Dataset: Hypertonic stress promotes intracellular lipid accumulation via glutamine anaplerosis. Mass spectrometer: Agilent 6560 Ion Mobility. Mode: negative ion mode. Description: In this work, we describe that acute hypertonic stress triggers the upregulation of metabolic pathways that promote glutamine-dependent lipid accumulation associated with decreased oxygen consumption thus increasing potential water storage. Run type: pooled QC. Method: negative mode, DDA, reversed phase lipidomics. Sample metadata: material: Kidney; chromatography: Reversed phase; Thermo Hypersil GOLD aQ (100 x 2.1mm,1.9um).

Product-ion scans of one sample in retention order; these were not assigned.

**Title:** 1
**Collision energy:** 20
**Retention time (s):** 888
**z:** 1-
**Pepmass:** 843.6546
m/z;norm. int.
783.6355;100.0
784.6434;19.2
783.7206;4.6
397.0663;4.3
305.2492;3.7
782.6110;3.3
335.2983;2.9
168.0422;2.9
785.0563;2.8
783.7987;2.7
843.6611;2.6
477.3464;2.4
783.8328;2.2
420.2629;2.2
784.5582;2.1
785.5539;2.1
495.3619;2.1
756.5643;2.0

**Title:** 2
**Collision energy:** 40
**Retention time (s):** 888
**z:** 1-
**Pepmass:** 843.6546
m/z;norm. int.
783.6376;100.0
168.0421;49.3
305.2509;42.1
306.2474;27.0
784.6365;23.6
310.2817;19.2
152.9960;14.2
154.0006;7.8
264.2055;6.8
259.0128;6.2
309.2840;5.1
333.2767;4.6
495.7395;4.4
418.0246;3.5
784.6863;3.3
113.0220;3.1
297.2371;3.0
784.9754;2.3

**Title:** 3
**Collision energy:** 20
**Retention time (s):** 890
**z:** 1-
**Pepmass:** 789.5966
m/z;norm. int.
702.5140;100.0
730.5717;55.8
283.2617;53.6
255.2333;51.5
284.2690;43.9
477.3362;33.2
281.2477;31.5
103.0404;27.0
419.2522;22.3
505.3706;15.0
152.9899;13.8
449.2762;13.5
743.6016;12.9
701.5010;10.2
729.6750;8.6
420.2585;8.1
603.9979;7.9
449.3081;7.8

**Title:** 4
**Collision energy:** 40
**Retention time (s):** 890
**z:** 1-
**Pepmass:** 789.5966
m/z;norm. int.
283.2634;100.0
281.2469;51.6
284.2657;43.4
282.2538;34.4
255.2331;30.0
152.9941;16.4
337.3129;10.4
256.2307;10.3
113.0249;10.1
424.0170;9.5
309.2824;7.6
420.2540;7.2
415.0024;5.8
510.9879;5.3
466.3250;4.9
702.4991;4.6
281.3233;4.3
283.8323;3.7

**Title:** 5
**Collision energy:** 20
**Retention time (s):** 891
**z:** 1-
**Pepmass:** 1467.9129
m/z;norm. int.
1467.9122;100.0
115.0040;8.0
847.6249;3.4
1104.0629;2.7
1365.0626;2.6
756.5941;2.2
813.2955;2.0
115.0438;0.6
826.9897;0.6

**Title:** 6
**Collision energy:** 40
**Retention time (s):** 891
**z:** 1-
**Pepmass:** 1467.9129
m/z;norm. int.
1467.9143;100.0
290.0860;15.7
758.6281;8.4
576.9739;7.1
1176.8164;5.5
1391.1511;5.3
672.9928;5.2
1258.3373;4.8
272.0646;4.6
201.2041;3.9
1176.1440;2.0
794.6680;1.7
812.6849;1.3
367.3789;1.3
975.6334;1.1
1258.3777;1.1
417.2651;1.0
1177.8146;0.8

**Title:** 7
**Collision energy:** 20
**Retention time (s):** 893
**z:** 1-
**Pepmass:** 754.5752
m/z;norm. int.
335.2952;100.0
754.5676;79.2
309.2782;34.9
307.2621;31.8
121.0307;15.3
281.2503;11.3
635.0271;6.1
464.3210;5.7
335.7504;4.7
551.0110;4.5
667.5200;4.1
591.8474;3.8
462.2939;3.8
438.0056;3.0
666.5154;2.9
531.0247;2.8
307.9026;1.6

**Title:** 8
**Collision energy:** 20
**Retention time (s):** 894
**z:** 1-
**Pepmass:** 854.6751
m/z;norm. int.
808.6728;100.0
809.6804;12.9
795.6076;7.9
460.3164;5.1
646.6102;5.1
503.8280;4.1
628.6028;3.9
552.0247;3.9
161.0419;3.8
319.2718;3.6
794.5901;3.4
790.9890;3.2
101.0209;2.9
709.0219;2.9
462.9910;2.5
809.5178;2.5
646.4945;2.4
113.0225;2.4

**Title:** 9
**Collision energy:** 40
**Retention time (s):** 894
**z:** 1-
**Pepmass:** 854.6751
m/z;norm. int.
101.0246;100.0
646.5995;45.2
159.0272;30.7
119.0329;28.1
529.0817;22.2
779.2933;21.4
795.6498;19.7
477.0077;19.3
615.6049;19.2
600.9775;18.8
647.6110;18.4
390.3724;16.0
808.6478;15.6
168.0392;15.3
420.3910;14.2
333.2681;14.2
363.3264;14.0
335.2928;14.0

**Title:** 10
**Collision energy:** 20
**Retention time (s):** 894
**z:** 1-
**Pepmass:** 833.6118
m/z;norm. int.
773.5889;100.0
281.2480;34.7
282.2530;30.8
284.2658;29.1
774.5964;16.0
833.6181;13.5
283.2707;11.2
355.0099;9.2
774.5486;8.5
578.9882;8.2
509.3443;6.2
733.0248;5.5
770.9799;4.6
774.0577;4.5
772.6089;4.3
772.5763;4.2
815.5419;4.0
774.1719;3.9

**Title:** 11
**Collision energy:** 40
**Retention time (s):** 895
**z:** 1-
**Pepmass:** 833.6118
m/z;norm. int.
281.2506;100.0
282.2519;72.7
283.2693;23.4
815.7786;15.0
284.2632;14.0
509.3412;9.6
649.9852;8.6
310.2927;7.8
692.9506;7.1
136.0706;6.8
309.2839;6.8
783.6356;6.4
224.0518;6.1
509.9921;5.6
715.6837;5.5
508.3262;5.2
339.3318;4.5
282.8961;4.4

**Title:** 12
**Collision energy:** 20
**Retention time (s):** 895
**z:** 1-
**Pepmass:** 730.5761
m/z;norm. int.
730.5783;100.0
309.2800;86.4
281.2443;38.6
384.0368;12.7
466.3354;12.5
310.2872;11.0
601.0106;10.2
356.2825;9.5
420.2914;8.3
283.2539;8.3
438.2931;7.6
307.2688;5.6
538.1242;5.0
537.9749;4.2
586.9951;3.1
575.1196;3.0
309.3618;2.3
309.6853;1.9

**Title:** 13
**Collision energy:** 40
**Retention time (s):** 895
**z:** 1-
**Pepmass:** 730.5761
m/z;norm. int.
309.2815;100.0
281.2543;27.1
420.2936;26.7
311.2896;8.8
438.2911;7.8
309.2078;6.5
284.2586;6.3
282.2526;6.1
438.3089;5.2
140.0087;4.4
283.2614;3.5
309.8330;3.2
135.0049;2.8
309.3799;2.1
452.0287;1.9
309.3508;1.8
310.2745;1.5
438.6534;1.0

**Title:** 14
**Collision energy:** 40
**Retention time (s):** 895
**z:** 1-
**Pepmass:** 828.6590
m/z;norm. int.
620.5934;100.0
113.0228;74.5
339.3238;47.3
365.3617;43.2
364.3637;40.8
338.3481;40.1
101.0264;37.1
241.2115;28.4
769.6318;26.7
324.9831;24.7
339.3480;24.0
505.3065;20.3
590.5922;19.8
352.3692;18.5
321.3264;18.2
107.0113;18.0
588.5726;18.0
769.5738;16.4

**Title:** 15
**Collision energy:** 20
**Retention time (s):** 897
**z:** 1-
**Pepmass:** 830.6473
m/z;norm. int.
784.6553;100.0
770.6072;85.9
321.2788;27.8
622.6086;18.0
771.6229;17.3
179.0527;14.1
643.0231;13.9
279.2276;13.6
362.9813;13.3
783.6598;11.9
102.0288;10.4
605.0161;9.7
685.0242;8.9
782.6514;8.9
226.1893;8.9
584.4302;7.2
295.2681;6.5
771.0414;6.2

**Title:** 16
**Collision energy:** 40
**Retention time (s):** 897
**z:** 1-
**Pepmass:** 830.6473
m/z;norm. int.
281.2486;100.0
321.2801;64.6
622.6021;43.8
621.6088;17.9
466.3325;17.7
364.3604;16.6
362.9875;16.6
101.0249;16.4
168.0653;16.4
786.7874;16.2
114.0244;16.0
770.6279;13.3
217.0082;12.4
391.1010;11.9
253.2145;11.0
591.5887;10.4
293.2385;9.9
295.2582;9.8

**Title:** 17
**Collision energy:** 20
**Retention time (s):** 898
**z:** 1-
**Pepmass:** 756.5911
m/z;norm. int.
756.5925;100.0
335.2937;42.2
307.2642;28.7
448.3171;10.8
255.0213;10.7
696.9581;8.9
309.2763;8.3
610.0270;6.9
420.2900;6.1
438.3022;5.9
476.0081;5.9
173.1370;4.0
466.3170;3.9
492.9948;3.7
467.3245;2.3
308.2664;2.1
438.6607;1.7
336.0879;1.6

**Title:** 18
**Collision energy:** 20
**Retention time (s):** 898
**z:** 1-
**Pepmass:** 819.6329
m/z;norm. int.
759.6118;100.0
310.2821;22.4
309.2797;19.9
819.6258;10.4
760.6060;7.8
311.2880;7.4
236.9940;6.7
758.6180;5.7
529.0281;5.3
162.9798;4.8
655.0121;4.7
339.0273;4.7
281.2496;4.4
610.6193;4.2
616.9777;3.8
467.3256;3.7
759.7156;3.4
659.0263;3.3

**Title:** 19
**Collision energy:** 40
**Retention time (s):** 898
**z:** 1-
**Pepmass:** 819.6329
m/z;norm. int.
309.2795;100.0
310.2827;78.2
281.2484;24.4
282.2484;18.4
283.2632;15.6
467.3336;12.4
772.7560;12.2
758.6189;11.0
311.2796;9.8
645.6442;9.7
314.3135;9.4
512.9637;7.7
196.9785;7.4
759.6257;7.1
296.2757;6.8
801.7419;6.8
524.0308;6.5
112.9877;6.4

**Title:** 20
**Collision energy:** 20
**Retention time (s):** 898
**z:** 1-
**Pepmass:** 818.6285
m/z;norm. int.
758.6071;100.0
309.2802;27.8
281.2512;15.4
759.6042;11.9
255.2353;5.4
758.5265;4.4
613.0037;4.4
759.8452;3.6
759.5517;3.2
625.1494;2.2
661.0079;2.1
571.0001;2.1
310.2773;1.9
465.0164;1.8
733.7128;1.6
302.1363;1.6
757.0473;1.6
760.0355;1.5

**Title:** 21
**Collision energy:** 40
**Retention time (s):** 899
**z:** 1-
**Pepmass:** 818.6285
m/z;norm. int.
309.2797;100.0
281.2478;29.2
310.2848;17.3
282.2488;15.1
758.6003;8.7
337.3014;7.4
466.3255;4.3
311.2803;4.1
462.9741;4.0
477.3279;3.7
391.2821;3.4
168.0447;3.2
758.5652;3.2
495.3601;3.1
308.2688;3.0
255.2340;2.9
164.9946;2.8
754.9353;2.6

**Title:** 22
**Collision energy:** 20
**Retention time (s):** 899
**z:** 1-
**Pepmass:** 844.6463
m/z;norm. int.
784.6307;100.0
309.2815;12.4
785.6340;7.6
281.2455;7.5
597.0027;5.1
311.2853;4.3
310.2823;3.9
337.3001;3.8
338.3141;3.5
783.6107;3.4
399.0291;3.4
492.3322;3.3
181.0062;3.2
713.5451;3.0
784.5401;2.5
305.2479;2.3
844.6470;2.2
780.9758;2.1

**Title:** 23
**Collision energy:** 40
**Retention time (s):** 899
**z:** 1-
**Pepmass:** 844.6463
m/z;norm. int.
309.2810;100.0
784.6465;26.3
335.2949;17.4
310.2825;14.1
492.3463;11.6
336.2939;9.3
281.2494;9.0
477.0494;7.5
784.7893;7.4
502.3730;7.4
212.9817;6.9
436.0016;6.9
785.6310;6.1
282.2476;6.0
168.0378;5.4
474.3405;5.2
450.3192;5.0
253.2103;4.5

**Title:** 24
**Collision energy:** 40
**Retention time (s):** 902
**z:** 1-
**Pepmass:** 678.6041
m/z;norm. int.
376.3593;100.0
176.9976;67.4
235.2029;66.8
365.3359;41.9
584.5803;34.1
587.0215;33.9
591.5836;31.5
603.5943;29.3
268.2634;20.1
350.3409;19.0
678.5996;14.2
378.3701;14.1
469.0003;13.9
333.3156;13.3
493.2952;5.0
278.2414;4.3
138.9523;3.4
454.0484;3.4

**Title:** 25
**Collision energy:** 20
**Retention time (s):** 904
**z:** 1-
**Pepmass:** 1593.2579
m/z;norm. int.
819.6304;100.0
818.6258;70.5
1593.2576;59.6
758.6021;30.3
1533.2406;16.5
845.6552;15.3
759.6093;13.3
792.6072;13.0
844.6325;9.0
697.0821;6.7
1552.2081;6.5
793.6095;6.3
802.9484;5.5
784.6249;5.2
843.5834;5.1
732.6035;5.1
809.6060;5.0
819.2387;4.6

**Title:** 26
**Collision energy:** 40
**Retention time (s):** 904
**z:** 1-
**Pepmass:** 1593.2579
m/z;norm. int.
758.6056;100.0
759.6104;85.0
819.6298;46.7
818.6328;35.7
792.6118;12.3
256.2394;10.7
732.5888;10.4
733.5975;7.6
785.6292;7.2
714.5424;7.1
853.0042;6.8
784.6157;6.7
793.6083;6.5
1270.1261;5.6
309.2824;5.6
336.2986;5.0
494.3540;4.9
760.6251;4.4

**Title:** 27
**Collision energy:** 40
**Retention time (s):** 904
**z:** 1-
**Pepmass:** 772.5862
m/z;norm. int.
253.2175;100.0
309.2813;45.5
339.3244;25.5
281.2497;19.0
502.9855;10.0
283.2613;8.6
377.2405;7.0
140.0087;6.8
235.2065;6.7
149.0148;6.3
383.9845;5.8
480.3103;4.9
196.0348;4.7
479.0090;4.4
310.2763;3.3
311.2984;3.1
439.3029;2.7
368.9655;2.5

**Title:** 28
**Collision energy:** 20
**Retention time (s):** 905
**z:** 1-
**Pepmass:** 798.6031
m/z;norm. int.
798.6050;100.0
365.3380;59.6
253.2164;37.3
337.3100;12.7
338.3048;11.7
679.5239;9.2
196.0327;9.1
461.2797;9.0
516.1110;8.8
254.2223;8.5
478.2976;8.3
753.7133;4.9
480.3015;4.9
339.3233;4.3
536.9880;4.1
795.4352;3.3
336.2914;2.8
289.2806;2.4

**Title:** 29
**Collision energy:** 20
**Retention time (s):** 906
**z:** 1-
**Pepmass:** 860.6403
m/z;norm. int.
800.6174;100.0
309.2790;28.7
112.9841;10.9
860.6378;10.7
801.6208;9.0
337.3130;8.1
283.2594;8.0
799.6703;6.1
487.1923;5.9
508.3455;5.1
311.2965;4.8
281.2422;4.8
803.0292;3.3
311.7609;2.9
544.3699;2.9
312.2986;2.7
490.3277;2.5
801.4370;2.4

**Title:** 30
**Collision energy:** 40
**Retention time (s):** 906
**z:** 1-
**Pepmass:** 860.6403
m/z;norm. int.
309.2794;100.0
337.3094;37.2
283.2654;31.0
255.2333;15.8
281.2489;13.9
168.0452;11.4
798.6611;7.4
800.6673;7.3
112.9859;7.0
310.3359;6.2
311.2938;4.9
286.9916;4.7
282.2547;3.6
310.2800;3.1
539.0505;2.8
485.9649;2.7
116.9926;2.7
480.3142;2.0
